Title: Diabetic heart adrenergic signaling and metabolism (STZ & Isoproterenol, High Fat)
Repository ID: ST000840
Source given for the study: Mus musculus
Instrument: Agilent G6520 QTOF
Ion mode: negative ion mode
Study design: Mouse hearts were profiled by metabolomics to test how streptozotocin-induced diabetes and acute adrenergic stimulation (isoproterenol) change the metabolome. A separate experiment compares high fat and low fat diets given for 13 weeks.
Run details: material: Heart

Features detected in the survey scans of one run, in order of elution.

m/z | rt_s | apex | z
289.890 | 968 | 9.5e2 | -
304.156 | 968 | 8.6e2 | -
436.259 | 968 | 8.3e2 | -
431.153 | 968 | 8.1e2 | -
415.147 | 968 | 6.9e2 | -
471.241 | 969 | 1.1e3 | -
445.234 | 969 | 1.1e3 | -
391.235 | 969 | 1.0e3 | -
346.076 | 969 | 9.1e2 | -
980.249 | 971 | 7.7e2 | -
639.303 | 971 | 6.9e2 | -
211.065 | 972 | 1.3e3 | -
418.214 | 972 | 1.2e3 | -
502.242 | 972 | 1.1e3 | -
332.095 | 972 | 9.1e2 | -
195.021 | 972 | 8.5e2 | -
432.245 | 973 | 1.3e3 | -
252.995 | 973 | 1.2e3 | -
619.309 | 973 | 7.3e2 | -
401.179 | 974 | 9.1e2 | -
316.044 | 974 | 8.0e2 | -
389.112 | 975 | 1.0e3 | -
333.159 | 975 | 7.7e2 | -
431.158 | 975 | 7.7e2 | -
270.887 | 976 | 1.0e3 | -
445.239 | 976 | 9.6e2 | -
402.121 | 976 | 9.3e2 | -
565.255 | 976 | 8.6e2 | -
424.255 | 976 | 6.7e2 | -
673.325 | 977 | 1.2e3 | -
233.028 | 977 | 1.1e3 | -
485.242 | 977 | 7.3e2 | -
360.131 | 977 | 7.2e2 | -
328.941 | 977 | 7.0e2 | -
290.055 | 977 | 7.0e2 | -
390.113 | 978 | 9.4e2 | -
607.342 | 978 | 8.9e2 | -
727.327 | 978 | 7.8e2 | -
346.861 | 978 | 7.5e2 | -
360.124 | 978 | 7.3e2 | -
